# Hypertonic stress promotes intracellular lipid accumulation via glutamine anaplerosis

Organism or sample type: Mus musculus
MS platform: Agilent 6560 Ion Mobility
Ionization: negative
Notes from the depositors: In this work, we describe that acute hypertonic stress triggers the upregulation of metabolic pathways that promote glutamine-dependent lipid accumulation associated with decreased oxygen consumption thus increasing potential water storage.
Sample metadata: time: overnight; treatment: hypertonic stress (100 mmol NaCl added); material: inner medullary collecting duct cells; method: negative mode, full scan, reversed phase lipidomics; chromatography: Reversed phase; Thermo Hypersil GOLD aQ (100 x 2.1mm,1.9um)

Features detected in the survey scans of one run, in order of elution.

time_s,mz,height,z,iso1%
687,816.502,1.9e4,1,47
687,339.007,1.4e4,-,-
687,359.004,1.2e4,-,-
687,595.027,1.1e4,-,-
687,345.009,1.0e4,-,-
687,403.012,1.0e4,-,-
687,369.009,1.0e4,-,-
687,619.031,1.0e4,-,-
687,579.033,1.0e4,-,-
687,377.010,9.8e3,-,-
687,689.039,9.6e3,-,-
687,303.001,9.3e3,-,-
687,779.048,9.0e3,-,-
687,337.008,8.9e3,-,-
687,811.051,8.7e3,-,-
687,547.510,8.1e3,-,-
688,540.464,2.2e4,1,41
688,804.520,1.4e4,1,55
688,925.506,1.3e4,-,-
688,465.018,1.2e4,-,-
688,519.024,1.1e4,-,-
688,349.006,1.0e4,-,-
688,719.041,1.0e4,-,-
688,589.031,1.0e4,-,-
689,381.006,1.1e4,-,-
689,505.019,1.1e4,-,-
689,1478.047,1.1e4,1,100
689,621.034,9.9e3,-,-
689,555.026,9.9e3,-,-
689,691.038,9.9e3,-,-
689,264.991,9.4e3,-,-
689,667.037,9.0e3,-,-
689,696.543,8.4e3,-,-
690,1587.050,1.2e4,1,95
690,541.026,1.1e4,-,-
690,361.011,1.0e4,-,-
690,765.046,9.4e3,-,-
690,327.005,9.3e3,-,-
690,791.520,8.6e3,-,-
690,1144.926,8.6e3,-,-
690,535.509,7.9e3,-,-
691,623.562,1.7e4,1,51
691,547.025,1.1e4,-,-
691,769.046,8.9e3,-,-
691,781.048,8.6e3,-,-
691,271.191,8.1e3,-,-
691,901.057,7.7e3,-,-
692,1504.060,1.4e4,1,83
692,557.027,9.9e3,-,-
692,715.510,9.7e3,-,-
692,272.997,8.4e3,-,-
692,216.991,7.9e3,-,-
693,1613.064,1.6e4,1,93
693,387.014,1.1e4,-,-
693,599.029,9.9e3,-,-
693,713.040,9.4e3,-,-
693,859.053,8.9e3,-,-
693,753.045,8.8e3,-,-
693,851.052,8.6e3,-,-
693,911.058,8.3e3,2,108
693,899.058,8.1e3,-,-
694,951.521,2.0e4,1,53
694,664.419,1.8e4,1,43
694,694.431,1.4e4,-,-
694,473.016,1.2e4,-,-
694,399.011,1.1e4,-,-
694,447.018,1.1e4,-,-
694,509.024,1.0e4,-,-
694,613.029,9.9e3,-,-
694,553.026,9.6e3,-,-
694,729.042,9.2e3,-,-
694,214.996,9.0e3,-,-
694,745.042,8.7e3,-,-
695,405.014,1.2e4,-,-
695,609.031,1.1e4,-,-
695,559.027,1.1e4,-,-
695,321.008,1.1e4,-,-
695,439.014,1.0e4,-,-
695,467.017,1.0e4,-,-
695,583.029,1.0e4,-,-
695,757.045,9.9e3,-,-
695,591.031,9.8e3,-,-
695,813.051,9.0e3,-,-
695,603.031,9.0e3,-,-
695,767.047,8.8e3,-,-
695,941.061,7.6e3,-,-
696,369.002,1.1e4,-,-
696,513.022,1.1e4,-,-
696,575.028,1.1e4,-,-
696,581.025,1.0e4,-,-
696,675.038,1.0e4,-,-
696,427.016,1.0e4,-,-
696,489.019,1.0e4,-,-
696,741.042,9.0e3,-,-
696,793.048,9.0e3,-,-
696,777.046,9.0e3,-,-
696,817.050,8.5e3,-,-
696,867.055,8.1e3,-,-
697,339.327,2.3e4,-,-
697,395.011,1.1e4,-,-
697,417.012,1.1e4,-,-
697,661.036,1.1e4,-,-
697,759.044,1.1e4,-,-
697,499.020,1.1e4,-,-
697,629.033,1.0e4,-,-
697,639.034,9.9e3,-,-
697,733.042,9.6e3,-,-
697,425.014,9.6e3,-,-
697,637.034,9.6e3,-,-
697,797.049,9.5e3,-,-
697,865.054,9.2e3,-,-
697,663.034,9.2e3,-,-
697,833.051,9.1e3,-,-
697,617.031,9.0e3,-,-
697,699.040,9.0e3,-,-
697,805.048,9.0e3,-,-
697,825.050,8.6e3,-,-
697,891.056,8.0e3,-,-
697,235.001,7.8e3,-,-
698,769.503,2.4e4,-,-
698,835.563,2.4e4,-,-
698,309.001,1.3e4,-,-
698,331.002,1.2e4,-,-
698,415.014,1.1e4,-,-
698,333.008,1.1e4,-,-
698,371.010,1.1e4,-,-
698,335.004,1.0e4,-,-
698,429.012,1.0e4,-,-
698,493.021,1.0e4,-,-
698,761.045,9.5e3,-,-
698,457.017,9.4e3,-,-
698,795.047,9.3e3,-,-
698,701.039,9.2e3,-,-
698,294.996,8.4e3,-,-
698,881.056,7.8e3,-,-
698,1029.068,7.6e3,-,-
698,905.057,7.6e3,-,-
699,280.998,1.4e4,-,-
699,441.011,1.1e4,-,-
699,643.034,1.1e4,-,-
699,337.004,1.1e4,-,-
699,479.020,1.0e4,-,-
699,605.031,9.9e3,-,-
699,521.024,9.2e3,-,-
699,631.031,9.2e3,-,-
699,721.042,9.2e3,-,-
699,347.006,9.1e3,-,-
699,809.048,8.7e3,-,-
699,973.062,8.2e3,-,-
699,245.001,8.1e3,-,-
699,935.061,7.8e3,-,-
699,939.061,7.6e3,-,-
700,848.551,1.8e4,-,-
700,621.578,1.5e4,-,-
700,726.531,1.5e4,-,-
700,367.008,1.0e4,-,-
700,653.036,9.7e3,-,-
700,705.040,9.5e3,-,-
700,877.057,8.1e3,-,-
700,255.005,8.1e3,-,-
701,714.506,1.8e4,-,-
701,385.011,1.0e4,-,-
701,673.037,1.0e4,-,-
701,671.038,1.0e4,-,-
701,885.056,8.7e3,-,-
701,831.052,8.5e3,-,-
701,229.144,7.8e3,-,-
702,1475.035,2.1e4,1,89
702,619.567,2.1e4,-,-
702,611.031,1.1e4,-,-
702,739.044,9.2e3,-,-
703,1492.015,1.6e4,1,91
703,551.531,1.3e4,-,-
703,567.026,1.1e4,-,-
703,463.017,1.0e4,-,-
703,721.545,1.0e4,-,-
703,615.031,1.0e4,-,-
703,665.037,9.6e3,-,-
703,669.037,9.1e3,-,-
703,717.042,8.6e3,-,-
704,783.513,1.3e4,-,-
704,1501.053,9.3e3,1,90
704,785.047,8.9e3,-,-
704,869.054,8.8e3,-,-
704,845.052,8.6e3,-,-
704,857.053,8.3e3,-,-
704,292.999,7.9e3,-,-
705,893.554,1.5e4,1,67
705,301.004,1.1e4,-,-
705,413.013,1.1e4,-,-
705,693.603,1.0e4,-,-
705,649.034,9.0e3,-,-
705,913.058,7.8e3,-,-
706,563.470,1.4e4,-,-
706,792.535,1.2e4,-,-
706,537.023,1.1e4,-,-
706,659.035,1.0e4,-,-
706,587.029,1.0e4,-,-
706,407.010,9.9e3,-,-
706,683.038,9.8e3,-,-
706,491.020,9.7e3,-,-
706,254.987,9.6e3,-,-
706,571.028,9.4e3,-,-
706,539.025,9.1e3,-,-
706,839.051,8.5e3,-,-
706,1194.923,8.2e3,-,-
706,853.677,7.9e3,-,-
706,919.058,7.7e3,-,-
706,957.063,7.5e3,-,-
707,813.544,1.5e4,-,-
707,341.005,1.4e4,-,-
707,391.007,1.3e4,-,-
707,551.026,1.1e4,-,-
707,369.006,1.1e4,-,-
707,497.021,1.1e4,-,-
707,563.026,1.1e4,-,-
707,601.031,1.1e4,-,-
707,483.019,1.0e4,-,-
707,471.017,1.0e4,-,-
707,657.037,9.9e3,-,-
707,685.039,9.7e3,-,-
707,549.024,9.7e3,-,-
707,607.032,9.7e3,-,-
707,403.013,9.4e3,-,-
707,749.045,9.2e3,-,-
707,771.046,9.1e3,-,-
707,635.035,9.0e3,-,-
707,849.053,8.6e3,-,-
707,228.991,7.9e3,-,-
707,873.054,7.9e3,-,-
708,770.514,2.3e4,-,-
708,383.011,1.3e4,-,-
708,411.013,1.0e4,-,-
708,375.007,9.7e3,-,-
708,555.025,9.6e3,-,-
708,345.007,9.5e3,-,-
708,429.015,9.5e3,-,-
708,679.037,9.4e3,-,-
708,263.004,8.7e3,-,-
708,837.051,8.6e3,-,-
708,279.003,8.4e3,-,-
708,223.000,8.0e3,-,-
708,929.060,7.7e3,-,-
709,868.536,1.5e4,1,52
709,809.528,1.4e4,-,-
709,307.004,1.3e4,-,-
709,455.016,1.3e4,-,-
709,817.524,1.2e4,-,-
709,501.021,1.1e4,-,-
709,192.991,1.1e4,-,-
709,710.477,1.0e4,-,-
709,867.540,1.0e4,-,-
709,543.026,1.0e4,-,-
709,801.049,1.0e4,-,-
709,743.044,9.8e3,-,-
709,747.044,9.8e3,-,-
709,535.023,9.7e3,-,-
709,507.022,9.7e3,-,-
709,697.039,9.6e3,-,-
709,315.006,8.8e3,-,-
709,863.054,8.5e3,-,-
710,239.060,2.0e4,-,-
710,623.033,1.1e4,-,-
710,597.029,1.1e4,-,-
710,565.028,1.0e4,-,-
710,655.036,9.9e3,-,-
710,337.008,9.8e3,-,-
710,274.999,9.8e3,-,-
710,241.008,9.5e3,-,-
710,879.056,8.8e3,-,-
710,244.986,8.3e3,-,-
710,180.991,8.1e3,-,-
710,271.191,7.7e3,-,-
711,165.040,2.4e4,-,-
711,423.011,1.3e4,-,-
711,487.020,1.2e4,-,-
711,421.014,1.1e4,-,-
711,361.008,1.0e4,-,-
711,511.023,1.0e4,-,-
711,317.004,1.0e4,-,-
711,807.049,1.0e4,-,-
711,231.004,1.0e4,-,-
711,523.022,9.6e3,-,-
711,847.053,8.9e3,-,-
711,843.053,8.7e3,-,-
711,873.544,8.2e3,-,-
711,209.004,7.6e3,-,-
712,838.565,2.0e4,1,58
712,453.016,1.1e4,-,-
712,443.016,1.0e4,-,-
712,379.009,1.0e4,-,-
712,276.997,1.0e4,-,-
712,723.041,9.6e3,-,-
712,695.036,9.5e3,-,-
712,264.991,9.3e3,-,-
712,763.045,9.0e3,-,-
712,827.050,8.9e3,-,-
712,731.042,8.8e3,-,-
712,245.003,8.6e3,-,-
712,699.034,8.5e3,-,-
713,839.506,1.4e4,-,-
713,247.000,1.2e4,-,-
713,286.998,1.2e4,-,-
713,325.002,1.1e4,-,-
713,330.997,1.0e4,-,-
713,666.510,1.0e4,-,-
713,503.021,9.8e3,-,-
713,315.001,9.3e3,-,-
713,409.013,9.2e3,-,-
713,791.046,9.1e3,-,-
713,897.056,8.1e3,-,-
713,883.056,7.8e3,-,-
713,917.059,7.8e3,-,-
714,357.004,1.2e4,-,-
714,545.024,1.1e4,-,-
714,343.007,9.6e3,-,-
714,819.050,9.0e3,-,-
714,740.526,8.0e3,-,-
714,925.059,8.0e3,-,-
714,327.007,7.6e3,-,-
715,401.010,1.2e4,-,-
715,773.045,1.1e4,-,-
715,715.041,9.7e3,-,-
715,815.508,9.3e3,-,-
715,907.057,7.5e3,-,-
716,644.466,1.2e4,-,-
716,579.027,1.1e4,-,-
716,1577.084,1.1e4,-,-
716,707.040,9.8e3,-,-
716,585.028,9.1e3,-,-
716,841.051,8.5e3,-,-
717,918.548,1.6e4,1,70
717,1634.117,1.4e4,1,100
717,1658.127,1.2e4,-,-
717,651.035,1.0e4,-,-
717,849.558,9.7e3,-,-
717,620.570,9.5e3,-,-
717,768.625,8.5e3,-,-
717,853.053,8.4e3,-,-
717,903.057,8.1e3,-,-
718,563.540,2.1e4,1,38
718,1603.097,1.6e4,1,84
718,1579.093,1.4e4,1,93
718,645.032,1.1e4,-,-
718,735.044,9.6e3,-,-
718,313.005,8.8e3,-,-
718,608.569,8.6e3,-,-
718,1660.135,7.8e3,-,-
719,778.552,1.0e4,-,-
719,651.590,1.0e4,-,-
719,822.531,9.6e3,-,-
719,737.043,9.6e3,-,-
719,287.000,9.0e3,-,-
719,681.602,7.7e3,-,-
720,700.494,1.4e4,-,-
720,835.051,9.0e3,-,-
720,803.049,9.0e3,-,-
720,242.991,8.9e3,-,-
721,841.522,2.5e4,-,-
721,1605.107,1.1e4,1,91
721,1548.081,9.9e3,1,97
721,789.048,9.3e3,-,-
721,311.169,8.2e3,-,-
722,696.497,2.4e4,1,45
722,508.476,1.4e4,-,-
722,830.500,1.3e4,-,-
722,681.036,9.6e3,-,-
722,1537.062,8.2e3,1,98
722,944.562,8.0e3,-,-
722,873.055,7.7e3,-,-
723,895.568,2.2e4,-,-
723,377.007,8.4e3,-,-
724,721.634,9.2e3,-,-
724,975.064,7.7e3,-,-
725,937.544,9.4e3,-,-
725,1529.081,9.3e3,-,-
725,861.053,8.6e3,-,-
726,1572.117,1.2e4,1,73
726,963.063,7.8e3,-,-
726,1547.105,7.7e3,-,-
727,534.490,2.0e4,1,51
727,1530.079,1.8e4,1,84
727,835.564,1.7e4,-,-
727,1611.106,1.6e4,1,96
727,1504.072,1.6e4,1,86
727,1627.102,8.3e3,1,89
727,780.573,7.6e3,-,-
728,1496.087,2.3e4,1,90
728,1277.055,9.3e3,-,-
729,1481.089,2.1e4,-,-
729,1541.100,1.5e4,1,91
729,551.525,9.1e3,-,-
730,1488.066,1.3e4,1,112
730,670.482,1.2e4,-,-
730,829.049,8.9e3,-,-
730,1502.068,8.4e3,1,92
731,637.576,1.7e4,1,48
731,593.409,1.3e4,-,-
731,565.552,1.1e4,-,-
731,902.591,9.3e3,-,-
